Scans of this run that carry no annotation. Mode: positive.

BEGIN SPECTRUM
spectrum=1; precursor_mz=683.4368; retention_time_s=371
# mass/charge|rel_int
89.0640|19
127.0407|19
133.0665|20
150.9307|17
159.1201|22
246.1030|17
279.0471|16
322.0853|16
340.3226|29
371.3010|16
422.1845|21
497.2663|17
558.2672|17
576.4807|16
648.1978|24
679.4969|16
680.4626|32
683.4312|100
END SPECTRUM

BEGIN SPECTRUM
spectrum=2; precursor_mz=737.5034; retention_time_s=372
# mass/charge|rel_int
76.0292|13
107.0839|22
256.8779|13
361.0412|14
394.3084|14
404.3146|20
467.0539|17
477.4079|14
488.1700|14
489.2039|14
497.3728|17
502.7447|14
535.0526|17
599.3929|14
657.2794|13
691.0895|16
735.4773|12
737.5087|100
END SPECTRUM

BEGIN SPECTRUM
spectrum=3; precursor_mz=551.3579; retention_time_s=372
# mass/charge|rel_int
102.9054|5
115.9593|7
125.9528|5
142.0619|6
166.9595|5
171.0590|4
172.0981|4
199.0913|9
200.1017|5
217.0623|5
229.1005|5
285.0300|5
290.1027|5
465.2480|12
466.2490|5
467.2603|7
500.9122|4
551.3525|100
END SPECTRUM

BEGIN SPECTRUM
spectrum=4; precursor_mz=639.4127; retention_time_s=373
# mass/charge|rel_int
57.9980|100
107.9693|98
138.8704|88
175.8679|72
188.1451|80
212.2046|86
214.1195|88
287.1475|68
311.2269|90
328.2149|68
348.8513|74
427.7109|90
450.9323|78
459.2754|90
461.3635|88
534.7027|88
581.3315|82
610.6672|76
END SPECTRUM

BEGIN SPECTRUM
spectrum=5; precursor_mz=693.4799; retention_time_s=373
# mass/charge|rel_int
101.9506|9
168.9792|6
249.0875|8
261.1541|6
278.2231|6
292.7733|5
294.0858|6
301.1272|7
301.2211|8
366.4274|6
369.1411|8
407.2011|6
413.2680|9
419.1822|7
420.1871|7
596.6478|6
665.8026|7
693.4764|100
END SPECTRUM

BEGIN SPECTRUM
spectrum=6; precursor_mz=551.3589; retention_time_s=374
# mass/charge|rel_int
117.9599|6
123.9018|4
127.0354|5
142.0596|4
155.0674|5
157.0705|7
186.0847|7
201.0661|5
215.0867|6
229.0975|4
287.1495|5
303.1454|6
321.9353|5
425.1971|5
449.1126|5
465.2443|12
466.2519|6
551.3542|100
END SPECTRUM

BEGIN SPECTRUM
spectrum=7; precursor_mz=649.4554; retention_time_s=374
# mass/charge|rel_int
107.9673|5
128.9502|4
224.1658|7
291.2188|4
296.9050|4
299.1590|4
300.8447|4
316.1620|5
319.1579|5
407.9647|5
456.3584|4
481.2905|5
574.3848|4
599.8170|6
614.0558|5
638.9027|4
647.4279|4
649.4490|100
END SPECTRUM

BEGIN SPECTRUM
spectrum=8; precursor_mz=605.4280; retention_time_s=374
# mass/charge|rel_int
155.0640|5
205.0411|5
243.9969|5
284.6942|5
301.1374|5
308.0750|4
311.2129|5
315.1989|11
324.8882|4
329.8830|5
345.1625|5
426.1771|4
428.4399|4
451.2325|6
452.7939|4
520.2904|4
574.6901|5
605.4203|100
END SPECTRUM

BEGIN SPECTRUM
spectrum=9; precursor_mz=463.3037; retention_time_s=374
# mass/charge|rel_int
128.0432|15
133.0688|16
171.0944|12
172.0773|15
179.1054|12
185.1162|15
186.0950|17
188.0632|11
198.1518|13
258.8371|16
337.1654|16
362.6919|14
377.1865|25
378.2131|14
397.1710|12
426.2839|11
434.9404|12
463.3000|100
END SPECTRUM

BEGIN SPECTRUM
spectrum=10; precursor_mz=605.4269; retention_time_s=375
# mass/charge|rel_int
145.0284|4
187.0276|4
197.1027|6
306.8118|5
315.1923|11
315.2294|4
316.1978|13
325.2006|4
337.3462|4
365.1448|4
393.8029|4
441.2434|5
500.3381|4
526.8074|5
558.6533|6
572.8121|4
603.3027|4
605.4205|100
END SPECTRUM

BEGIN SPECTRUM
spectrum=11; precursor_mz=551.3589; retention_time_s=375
# mass/charge|rel_int
95.0092|12
105.0384|15
108.0790|12
117.9578|13
120.9992|13
121.9578|15
156.0745|16
185.0865|18
314.2224|15
319.8890|13
331.1749|12
371.3320|15
425.8898|12
430.9651|14
446.1653|13
447.2337|18
465.2546|11
551.3525|100
END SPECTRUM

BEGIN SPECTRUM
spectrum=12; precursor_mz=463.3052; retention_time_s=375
# mass/charge|rel_int
60.0469|68
127.0350|78
133.0617|75
143.1101|65
155.0641|98
171.0555|75
184.1535|91
199.0972|85
225.0339|62
267.1612|63
283.8017|56
315.2021|60
317.1645|100
323.3476|59
337.1680|88
345.9840|72
377.1867|59
419.0907|57
END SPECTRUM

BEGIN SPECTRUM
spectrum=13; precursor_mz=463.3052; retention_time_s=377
# mass/charge|rel_int
69.0853|9
96.0909|11
119.0802|11
147.8293|10
170.0625|8
186.0870|9
225.1802|13
265.2550|11
266.1017|10
294.7828|10
305.8574|10
315.1880|9
357.2959|11
377.2115|12
385.0797|8
457.3115|12
460.2530|9
463.3015|100
END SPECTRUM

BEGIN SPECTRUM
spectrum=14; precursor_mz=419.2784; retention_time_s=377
# mass/charge|rel_int
107.0510|8
123.1255|10
139.8597|12
147.1139|8
187.0629|9
219.9426|8
226.1546|12
228.9139|14
270.1526|11
289.1443|11
293.1376|11
320.2522|12
320.8508|12
351.0222|8
357.3335|8
377.1602|8
403.2791|8
419.2737|100
END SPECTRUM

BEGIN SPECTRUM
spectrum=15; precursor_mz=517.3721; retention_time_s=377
# mass/charge|rel_int
166.0556|6
196.8904|5
229.1790|5
242.9598|5
244.1712|5
245.0490|5
252.8840|5
270.0869|5
287.0701|5
301.1487|5
328.8393|5
333.1446|6
349.1826|14
358.2973|5
360.8145|6
457.1455|7
515.2095|5
517.3686|100
END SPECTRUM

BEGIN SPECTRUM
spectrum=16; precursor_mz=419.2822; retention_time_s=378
# mass/charge|rel_int
158.0949|52
159.1126|88
179.1721|67
184.1399|95
219.9366|52
240.0770|62
246.1031|52
261.0512|64
293.1358|100
294.1269|59
296.7268|92
325.2830|56
339.2203|59
357.2092|79
363.2115|64
366.3437|52
391.1413|55
408.2703|52
END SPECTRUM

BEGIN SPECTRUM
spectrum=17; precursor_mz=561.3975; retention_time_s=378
# mass/charge|rel_int
104.0717|66
201.0876|62
231.8228|42
249.1567|40
291.2531|88
301.1322|47
306.9477|45
314.0035|49
331.2328|52
371.1592|57
375.8519|52
400.8605|60
401.2630|48
429.2684|60
431.9571|43
441.3854|55
504.4420|64
561.3923|100
END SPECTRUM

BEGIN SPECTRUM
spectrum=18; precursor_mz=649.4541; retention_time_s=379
# mass/charge|rel_int
73.8787|17
172.9242|14
253.9801|16
257.1140|14
271.1183|13
272.9467|15
307.1393|17
311.2515|18
323.1505|14
350.2840|14
356.8368|14
361.1735|13
362.8434|14
499.7458|14
506.7407|18
596.3901|18
640.6847|15
649.4498|100
END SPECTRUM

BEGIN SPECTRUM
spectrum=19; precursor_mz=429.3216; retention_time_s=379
# mass/charge|rel_int
120.9815|16
133.1009|14
166.0939|15
199.9855|16
202.0963|16
216.9860|14
233.9001|20
244.9553|16
282.1879|14
306.2262|12
311.2988|13
318.7862|14
323.2149|13
371.1514|14
375.0766|15
407.3738|22
427.0526|14
429.3172|100
END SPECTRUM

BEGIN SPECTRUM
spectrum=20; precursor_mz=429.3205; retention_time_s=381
# mass/charge|rel_int
95.0887|10
127.9126|15
133.9288|11
151.1141|9
173.9438|9
186.0896|9
202.1020|9
206.9464|8
261.1090|15
311.1392|9
311.2831|9
315.3344|8
326.2635|8
331.2181|11
364.1678|11
373.2364|9
426.4071|9
429.3190|100
END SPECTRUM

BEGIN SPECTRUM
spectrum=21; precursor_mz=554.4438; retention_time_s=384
# mass/charge|rel_int
102.0915|53
115.0343|19
120.0640|24
123.1176|42
152.1142|15
169.1942|15
186.0816|16
279.1538|15
283.2638|67
301.1332|16
312.2885|18
335.9587|16
340.3180|100
340.4203|17
341.3294|39
365.1374|16
366.3419|16
369.9795|17
END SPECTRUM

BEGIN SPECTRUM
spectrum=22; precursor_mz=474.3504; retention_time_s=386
# mass/charge|rel_int
97.1101|47
124.0171|74
133.9105|57
200.0307|58
200.0785|62
216.9862|43
233.1218|47
233.1856|49
253.8408|49
298.1068|43
306.7909|68
317.1610|50
345.2329|45
354.2402|53
358.8250|53
410.1024|63
427.2175|57
474.3473|100
END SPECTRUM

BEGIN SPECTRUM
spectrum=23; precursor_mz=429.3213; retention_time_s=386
# mass/charge|rel_int
136.9306|10
171.8789|9
172.9897|9
173.1206|14
183.0854|11
183.1258|9
188.9759|8
191.9396|8
201.1045|8
205.2321|9
247.1314|10
322.7501|9
333.1662|8
398.8904|8
407.7919|11
412.0673|10
421.3589|9
429.3179|100
END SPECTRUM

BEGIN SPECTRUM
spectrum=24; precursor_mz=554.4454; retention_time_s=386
# mass/charge|rel_int
64.0234|27
68.9249|35
100.0286|26
102.0923|51
115.0391|41
123.1122|27
231.8289|26
247.9361|25
270.9611|27
283.2643|100
334.1587|29
340.3162|42
341.3194|53
345.8062|27
371.1592|34
434.1190|31
438.2174|40
451.9516|33
END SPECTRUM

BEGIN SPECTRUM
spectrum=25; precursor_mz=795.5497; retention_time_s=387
# mass/charge|rel_int
107.9693|14
157.1005|11
158.9670|15
223.1360|10
278.1303|11
291.1784|12
307.2197|9
313.1752|12
379.1969|13
437.2139|12
447.2335|9
483.3930|11
514.9609|11
575.3726|11
584.9941|9
698.9496|12
761.0009|11
795.5386|100
END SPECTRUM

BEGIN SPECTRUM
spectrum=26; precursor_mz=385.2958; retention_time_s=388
# mass/charge|rel_int
95.9193|27
109.1015|21
115.9604|19
121.0653|26
137.0634|16
157.1005|22
173.1389|21
198.2163|21
210.8818|19
233.1612|17
280.8154|27
293.1788|17
301.1349|21
306.3378|26
310.2027|28
315.8861|17
331.2292|20
385.2902|100
END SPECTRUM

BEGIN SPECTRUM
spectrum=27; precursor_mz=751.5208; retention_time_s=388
# mass/charge|rel_int
158.9745|6
192.9391|6
240.0369|7
253.1024|7
258.1012|6
309.1968|6
313.2739|5
335.8746|5
343.2241|6
349.9714|6
378.3061|7
403.1751|10
449.9061|5
517.5341|6
679.4816|7
714.3455|5
732.8048|5
751.5183|100
END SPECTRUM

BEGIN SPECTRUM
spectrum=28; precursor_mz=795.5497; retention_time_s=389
# mass/charge|rel_int
78.9409|16
120.0814|20
215.0497|16
219.1758|18
309.1974|14
344.8188|20
382.9073|20
405.2078|19
461.7272|16
480.1822|14
561.8754|16
596.6870|15
615.3489|15
685.2943|16
708.1671|14
792.3046|16
793.5208|18
795.5400|100
END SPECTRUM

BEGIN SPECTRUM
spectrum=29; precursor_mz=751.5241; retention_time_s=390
# mass/charge|rel_int
239.1805|11
249.1851|13
267.7796|11
284.9261|14
313.1754|12
333.9078|15
343.1872|13
368.0753|16
369.3556|13
395.1272|12
408.8135|14
433.2487|11
460.1975|13
465.1523|15
549.7370|12
586.8105|12
712.2991|11
751.5176|100
END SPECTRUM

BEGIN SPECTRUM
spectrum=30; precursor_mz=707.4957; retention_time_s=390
# mass/charge|rel_int
106.0403|4
162.9033|5
289.2899|5
309.2080|4
315.2251|4
341.2653|5
361.0262|4
363.7504|4
368.7324|5
378.3914|6
386.3462|5
525.2907|6
529.8450|5
562.0784|5
612.2376|5
650.1505|5
680.4626|4
707.4909|100
END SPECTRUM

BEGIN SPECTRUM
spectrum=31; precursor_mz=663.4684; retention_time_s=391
# mass/charge|rel_int
199.0971|3
220.9413|3
236.8437|4
309.1980|4
310.1465|4
311.2945|4
326.1486|4
329.2471|3
377.1747|3
378.1783|3
385.3140|4
397.2187|3
445.8751|3
481.2553|3
575.3822|3
658.7770|4
661.2144|3
663.4649|100
END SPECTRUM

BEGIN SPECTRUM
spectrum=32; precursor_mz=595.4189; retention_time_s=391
# mass/charge|rel_int
111.0371|39
129.9851|45
133.0918|40
158.8942|41
221.1514|47
260.1677|54
265.1349|35
285.2620|42
309.2043|100
310.2096|99
310.2972|37
311.2060|46
357.1490|45
470.8684|39
471.7801|50
532.2986|37
568.4711|40
593.4680|37
END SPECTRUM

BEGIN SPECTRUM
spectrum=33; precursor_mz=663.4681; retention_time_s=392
# mass/charge|rel_int
74.0671|3
166.0504|3
261.0576|4
317.8736|3
345.1587|3
345.1883|3
359.2508|4
375.1768|3
441.2264|6
442.7285|3
451.5073|4
473.0604|3
479.7416|4
481.2554|6
518.8069|4
618.8837|3
628.1772|3
663.4628|100
END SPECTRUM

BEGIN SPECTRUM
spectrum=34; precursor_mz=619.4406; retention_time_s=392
# mass/charge|rel_int
117.0667|5
196.0923|4
243.1303|6
280.0987|5
306.1705|4
313.2068|5
363.0975|4
366.8275|4
416.7427|4
437.2272|7
438.2488|5
464.0993|4
472.4329|4
511.0749|4
592.2515|4
602.5839|6
617.4190|4
619.4351|100
END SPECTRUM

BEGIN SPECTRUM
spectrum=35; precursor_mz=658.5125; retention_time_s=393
# mass/charge|rel_int
133.0894|89
159.0523|74
229.0824|100
259.1670|63
311.9155|69
327.2025|76
329.2479|85
350.3064|76
355.0907|91
393.1986|81
393.6723|65
410.1222|76
420.1096|65
445.4506|87
459.2797|67
460.3082|74
572.7593|74
656.9019|67
END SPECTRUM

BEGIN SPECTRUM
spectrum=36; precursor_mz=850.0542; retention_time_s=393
# mass/charge|rel_int
244.9647|19
278.1501|17
290.8286|19
353.8616|15
359.9566|24
502.8077|16
523.9556|16
543.9460|19
547.0939|15
550.2127|18
563.6221|23
566.6454|16
603.8695|15
676.0356|18
808.0051|100
809.0062|41
829.7905|17
847.4037|16
END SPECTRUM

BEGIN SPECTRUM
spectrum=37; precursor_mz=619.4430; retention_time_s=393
# mass/charge|rel_int
107.9672|3
133.0803|2
173.0472|2
245.8408|3
385.2552|3
390.0948|2
437.2400|4
437.4093|3
438.2322|3
439.2428|2
476.2170|2
506.3434|3
556.4252|3
565.0073|2
577.3840|2
615.5214|3
616.9690|2
619.4362|100
END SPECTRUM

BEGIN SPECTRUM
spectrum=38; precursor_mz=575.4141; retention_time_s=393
# mass/charge|rel_int
165.0874|7
221.1543|10
242.7983|6
270.0608|7
282.7798|10
383.3824|8
393.2131|6
395.8472|6
399.0572|7
454.1034|6
472.2339|7
492.4668|6
493.2577|6
504.9426|6
513.0430|8
532.7072|6
573.4119|7
575.4112|100
END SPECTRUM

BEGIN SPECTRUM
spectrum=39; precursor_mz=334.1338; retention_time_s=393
# mass/charge|rel_int
147.0293|21
147.0800|20
160.0834|25
187.0873|21
197.0830|21
198.1405|25
222.0995|21
225.0889|20
226.1128|21
238.0981|54
242.0793|22
260.0568|26
261.0415|28
266.1271|100
266.7350|28
289.1441|21
298.1546|21
316.1255|21
END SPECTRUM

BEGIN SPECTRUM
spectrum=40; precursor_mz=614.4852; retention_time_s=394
# mass/charge|rel_int
101.0563|75
121.0319|76
122.0918|68
133.0816|100
162.9768|54
228.1826|84
248.8928|60
304.7443|68
306.8360|52
311.2971|59
320.9040|70
356.0965|67
372.2450|54
376.8209|59
385.9118|62
392.0431|65
441.3936|54
444.7745|57
END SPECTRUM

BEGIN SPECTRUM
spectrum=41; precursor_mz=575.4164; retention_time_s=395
# mass/charge|rel_int
184.8914|3
185.8887|3
226.1607|3
227.1915|4
284.1839|3
311.7117|3
315.2306|3
322.2103|4
352.1154|3
372.2911|3
372.9942|4
393.2067|5
419.0863|3
451.2367|3
540.6515|3
551.7825|3
571.6690|3
575.4099|100
END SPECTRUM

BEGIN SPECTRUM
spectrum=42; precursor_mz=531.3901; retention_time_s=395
# mass/charge|rel_int
121.0669|5
142.0785|5
165.1667|6
184.8590|7
197.8045|6
250.1756|5
262.1199|7
271.1511|5
279.2100|5
287.9879|5
321.1394|5
361.1887|5
465.3392|5
481.9368|6
491.9591|5
492.2637|6
518.0625|6
531.3824|100
END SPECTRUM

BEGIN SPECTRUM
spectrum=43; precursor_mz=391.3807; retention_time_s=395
# mass/charge|rel_int
90.1171|39
105.0669|40
122.0755|74
123.0614|32
123.0790|42
149.0219|100
150.0273|36
165.0517|48
183.1015|32
184.1102|32
185.9457|48
189.1675|38
217.0476|45
239.0018|43
253.0516|28
262.9583|31
271.0855|30
293.1480|32
END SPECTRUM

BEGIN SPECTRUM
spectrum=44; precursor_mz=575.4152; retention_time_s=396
# mass/charge|rel_int
107.0510|11
163.1497|7
201.0876|13
248.9055|10
303.8938|11
344.1760|9
345.9914|8
387.4070|8
393.2148|10
416.2474|11
423.2650|9
443.2147|8
510.7782|8
514.3740|8
524.9634|8
533.3876|8
573.0359|10
575.4135|100
END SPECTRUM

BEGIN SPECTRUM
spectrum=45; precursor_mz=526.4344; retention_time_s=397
# mass/charge|rel_int
107.9673|74
109.1015|72
133.0830|96
159.0850|100
177.1081|94
191.0968|91
208.2197|87
210.9512|61
241.1112|59
282.2514|65
300.1307|65
355.1734|67
371.2360|76
418.8584|93
478.7049|76
485.4432|89
494.1779|83
509.4476|80
END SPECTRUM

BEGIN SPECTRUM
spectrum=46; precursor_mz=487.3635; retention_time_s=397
# mass/charge|rel_int
54.9647|4
95.0888|4
135.0044|4
144.8391|4
223.2847|4
230.1049|4
231.0841|5
240.8764|4
241.0123|4
305.1612|4
318.7615|4
327.9051|4
337.2292|3
420.1955|4
458.2952|3
483.3844|4
485.3818|4
487.3595|100
END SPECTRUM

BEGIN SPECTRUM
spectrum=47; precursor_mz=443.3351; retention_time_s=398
# mass/charge|rel_int
76.9850|18
150.1981|17
154.0718|22
155.0542|18
173.9990|18
241.9030|12
241.9990|21
254.0850|15
261.1414|19
262.1974|11
282.2280|21
311.2833|19
359.0398|14
408.2865|19
432.7393|21
434.2228|23
440.3074|11
443.3324|100
END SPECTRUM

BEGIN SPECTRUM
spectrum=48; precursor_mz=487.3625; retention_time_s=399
# mass/charge|rel_int
116.1105|11
154.1237|8
163.1548|11
172.1165|9
172.2184|13
183.9753|11
236.9296|8
243.1304|9
256.1895|12
261.8945|8
303.3217|9
336.6776|8
337.1562|10
363.2116|12
421.8536|8
467.0627|8
475.0975|9
487.3578|100
END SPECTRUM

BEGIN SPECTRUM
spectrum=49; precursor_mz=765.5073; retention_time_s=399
# mass/charge|rel_int
213.0144|62
219.1847|87
258.1396|100
277.7886|83
300.8863|75
313.2000|65
328.2260|53
341.2543|75
359.0700|63
385.2633|57
424.8266|68
430.9030|57
432.1310|68
432.7808|65
453.7390|62
475.3491|63
574.6999|58
589.3589|72
END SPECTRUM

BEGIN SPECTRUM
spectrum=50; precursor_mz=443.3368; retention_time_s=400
# mass/charge|rel_int
117.0668|9
136.9284|10
137.1217|8
149.1293|9
163.9669|12
168.0647|10
189.1703|10
219.0639|8
257.1493|8
266.1439|10
311.2834|9
331.0699|9
337.2658|13
338.0375|12
353.9930|10
354.3413|11
385.1657|10
443.3332|100
END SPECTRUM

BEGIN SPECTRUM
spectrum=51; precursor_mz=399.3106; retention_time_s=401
# mass/charge|rel_int
77.1038|9
98.9843|11
113.0575|8
123.1189|10
148.8645|8
150.1299|10
165.8967|10
171.9521|11
185.0107|10
185.1705|8
194.0993|14
225.0459|10
231.0993|9
277.1819|9
331.1243|11
344.3165|9
357.1304|8
399.3062|100
END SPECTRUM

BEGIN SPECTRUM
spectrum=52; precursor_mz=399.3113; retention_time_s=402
# mass/charge|rel_int
123.0547|22
151.9668|12
180.1484|15
188.0468|13
190.1625|15
205.1865|18
210.9193|13
211.1477|18
217.1015|25
218.1016|18
297.1829|21
306.0939|17
313.2703|13
321.2322|17
327.1810|12
351.1898|12
379.3093|13
399.3098|100
END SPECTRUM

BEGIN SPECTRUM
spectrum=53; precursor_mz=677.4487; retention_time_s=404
# mass/charge|rel_int
170.9774|33
199.0860|35
243.9286|41
312.2532|32
312.8268|29
347.2327|28
366.9116|38
412.2655|31
474.7462|42
483.2576|28
484.1943|30
511.3092|39
524.3253|35
546.2799|33
599.2569|31
631.4343|32
644.4640|37
677.4406|100
END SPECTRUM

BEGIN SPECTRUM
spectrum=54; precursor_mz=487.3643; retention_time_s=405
# mass/charge|rel_int
121.1043|32
145.1052|21
207.1385|25
214.0790|29
217.2004|21
273.7796|21
294.2159|26
306.8364|29
311.0377|31
314.8896|28
328.8683|23
349.2608|28
360.2403|22
372.7026|26
417.2269|29
483.2928|27
487.3584|54
487.3686|100
END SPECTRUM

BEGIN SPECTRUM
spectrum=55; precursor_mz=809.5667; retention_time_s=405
# mass/charge|rel_int
127.0341|82
215.1024|74
235.0982|77
266.8263|82
275.1083|54
301.1524|74
307.0630|58
337.1052|100
342.7857|68
388.8581|61
451.7405|65
474.7854|70
481.3434|60
528.3986|60
574.8290|86
603.0049|60
736.4682|84
806.4178|88
END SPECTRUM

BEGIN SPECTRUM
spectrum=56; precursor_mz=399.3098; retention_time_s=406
# mass/charge|rel_int
111.1168|21
121.0998|23
140.8948|24
171.1412|18
174.0698|26
187.9131|19
203.1332|18
213.1508|19
214.1020|18
237.7327|18
254.1387|20
275.2499|25
310.2270|18
311.2958|18
314.8009|19
331.2253|18
379.3015|27
399.3087|100
END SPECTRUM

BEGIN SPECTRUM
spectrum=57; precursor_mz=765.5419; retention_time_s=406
# mass/charge|rel_int
129.9964|12
155.0937|14
206.1454|11
249.1095|12
276.1720|13
295.1688|12
392.7646|11
403.1469|12
468.7285|12
494.0537|10
504.8040|17
509.4428|13
573.4882|12
613.9521|12
687.4630|10
719.6211|13
763.4349|12
765.5334|100
END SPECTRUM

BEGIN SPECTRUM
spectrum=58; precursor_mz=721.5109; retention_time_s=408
# mass/charge|rel_int
168.7904|5
200.9576|5
255.1169|6
311.2943|5
332.1097|6
355.2219|6
382.9810|5
399.2599|5
401.2509|5
468.7931|5
497.2750|5
518.8068|5
520.9805|5
553.3216|5
564.3829|6
646.0256|6
646.1673|6
721.5039|100
END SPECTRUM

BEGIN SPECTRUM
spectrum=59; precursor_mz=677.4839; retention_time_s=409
# mass/charge|rel_int
133.9796|6
135.0669|6
137.0961|6
155.0691|5
173.0552|6
252.8714|6
270.9644|7
298.8494|5
304.8348|5
311.2619|7
455.2029|5
481.2650|6
535.3246|5
595.9969|6
601.3293|5
611.9619|5
619.7607|5
677.4794|100
END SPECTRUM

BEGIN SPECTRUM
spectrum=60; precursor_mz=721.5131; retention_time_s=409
# mass/charge|rel_int
135.0044|12
184.8862|11
273.1705|9
301.1418|17
303.3459|9
318.3743|12
356.3034|11
362.8816|13
374.2871|10
400.7172|10
423.2937|10
456.7541|16
487.1067|10
495.2625|10
513.7784|11
718.6075|11
719.1732|12
721.5137|100
END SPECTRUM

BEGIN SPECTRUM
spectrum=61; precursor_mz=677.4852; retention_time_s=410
# mass/charge|rel_int
142.9388|6
195.1684|6
199.1169|6
235.8862|6
249.0344|8
296.8985|9
311.2553|7
326.0015|7
357.1644|7
369.7269|8
439.2141|6
473.2990|6
477.7737|7
497.0404|6
526.3464|7
607.4023|6
663.4431|6
677.4791|100
END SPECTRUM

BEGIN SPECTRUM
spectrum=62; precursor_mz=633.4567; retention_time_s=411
# mass/charge|rel_int
99.0041|3
172.1166|4
216.1310|4
226.9488|5
227.1990|4
236.9113|3
256.8399|4
297.2312|3
345.2293|3
350.0385|3
383.3750|3
437.2373|3
478.0434|3
508.4780|4
535.7946|4
560.3481|4
626.1392|3
633.4546|100
END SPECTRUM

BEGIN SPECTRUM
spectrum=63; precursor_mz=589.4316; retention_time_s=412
# mass/charge|rel_int
107.9653|8
141.9624|8
145.1027|7
149.0345|8
180.2127|10
205.1325|7
315.2322|7
319.9994|7
338.2388|8
393.2187|7
416.3532|8
450.2906|8
451.1356|9
476.4043|7
511.5524|10
515.2503|7
547.3924|7
589.4327|100
END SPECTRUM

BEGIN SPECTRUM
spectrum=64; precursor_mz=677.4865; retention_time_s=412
# mass/charge|rel_int
145.1003|34
213.1219|37
233.1127|41
235.7517|33
237.0890|34
272.1288|30
304.1716|30
349.2235|31
351.8581|35
367.2473|30
397.7625|44
399.2604|33
413.2563|33
508.2805|33
637.7517|34
643.3423|34
675.4413|37
677.4830|100
END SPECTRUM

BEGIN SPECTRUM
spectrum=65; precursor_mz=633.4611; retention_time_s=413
# mass/charge|rel_int
145.1219|94
158.9671|78
167.0419|78
209.1110|76
215.0380|76
227.1827|80
264.7755|74
265.9621|86
301.2697|100
305.2068|66
310.2168|94
322.3820|78
374.3080|96
395.4794|80
408.4837|70
505.5649|90
526.8348|78
631.4343|66
END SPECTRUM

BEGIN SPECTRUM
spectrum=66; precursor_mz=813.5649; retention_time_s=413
# mass/charge|rel_int
159.1051|33
310.9042|28
327.2172|33
336.8347|32
367.0680|30
401.8654|29
415.1721|30
432.4786|26
497.4397|35
538.3959|43
573.7223|28
583.3781|32
589.9486|35
595.4044|27
649.8309|28
673.0329|37
809.8178|32
813.5601|100
END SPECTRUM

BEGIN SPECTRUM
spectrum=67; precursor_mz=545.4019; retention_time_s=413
# mass/charge|rel_int
105.0608|6
121.0670|8
147.9843|10
245.1175|7
306.8816|7
321.9391|6
327.1632|8
343.3016|7
346.6767|7
349.1820|12
360.2250|7
373.2751|6
414.3453|7
421.9190|6
459.0156|9
501.3715|6
540.0597|7
545.3976|100
END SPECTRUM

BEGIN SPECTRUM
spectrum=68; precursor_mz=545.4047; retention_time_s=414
# mass/charge|rel_int
216.1574|6
245.0460|5
273.1115|5
303.7344|7
339.1693|5
339.9688|7
349.1901|5
359.9721|6
388.1597|6
393.9492|5
450.9624|6
494.1073|6
494.1781|6
520.6178|5
536.6288|5
539.3524|5
543.4257|7
545.4013|100
END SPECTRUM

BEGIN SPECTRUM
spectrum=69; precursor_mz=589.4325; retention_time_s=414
# mass/charge|rel_int
123.1145|10
149.1342|17
183.0048|9
188.1070|12
204.1417|15
245.1706|12
306.1743|11
309.1906|10
316.1128|12
327.8440|11
359.1758|10
395.2975|14
448.8052|10
474.5252|11
479.3324|15
547.3887|14
585.9240|10
589.4269|100
END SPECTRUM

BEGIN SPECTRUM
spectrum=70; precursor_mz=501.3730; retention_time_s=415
# mass/charge|rel_int
66.0151|7
111.1169|8
178.1294|9
188.1180|8
189.1567|8
213.0900|7
232.2202|6
235.0951|6
268.1283|6
278.1803|7
347.7857|8
403.2273|7
408.1500|7
444.3763|6
472.0528|7
489.9619|6
499.3683|7
501.3758|100
END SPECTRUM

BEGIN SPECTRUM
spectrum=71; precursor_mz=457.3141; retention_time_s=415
# mass/charge|rel_int
95.0888|21
119.0477|33
119.0911|22
137.1381|27
147.1116|28
148.0448|24
157.0133|23
165.0441|31
184.0482|21
200.1433|23
214.9418|30
225.8408|18
235.1165|25
239.0790|22
328.1973|31
363.1700|24
375.3700|26
457.3143|100
END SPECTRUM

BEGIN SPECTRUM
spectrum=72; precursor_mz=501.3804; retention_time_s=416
# mass/charge|rel_int
107.0819|4
115.0513|4
124.0814|4
157.0132|4
173.9098|4
189.1621|3
200.8534|4
248.1933|4
269.8157|4
289.1646|4
298.9010|4
305.1508|5
311.3079|3
335.1674|4
390.7833|5
416.4546|4
489.4023|4
501.3765|100
END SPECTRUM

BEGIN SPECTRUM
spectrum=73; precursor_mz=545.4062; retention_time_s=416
# mass/charge|rel_int
175.2167|11
179.1455|9
185.9214|10
261.2475|10
277.1488|10
319.1454|11
323.8631|11
349.1870|10
350.1874|10
373.1790|10
383.0125|10
385.8065|10
410.7837|12
451.5160|11
459.2970|11
505.3377|10
534.2338|11
545.3986|100
END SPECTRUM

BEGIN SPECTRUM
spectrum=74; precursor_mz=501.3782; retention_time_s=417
# mass/charge|rel_int
106.8884|9
117.0925|8
161.1273|7
178.9270|10
201.1157|8
253.7233|11
272.1516|7
284.1906|7
308.1762|7
339.2386|8
370.1323|8
380.1548|7
382.8994|8
399.8727|7
459.3479|9
459.5100|7
462.4543|8
501.3727|100
END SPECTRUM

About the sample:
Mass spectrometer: maXis
Study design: A library of known pharmacologically active compounds was pooled by plate row and analysed by LC-MS/MS to build reference spectra for a spectral library. Each run holds a pool of compounds from one library stock plate, with no biological comparison.
This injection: extract: methanol; run type: standard; dose: 10 µM
Study: NIH Pharmacologically Active Library
Accession: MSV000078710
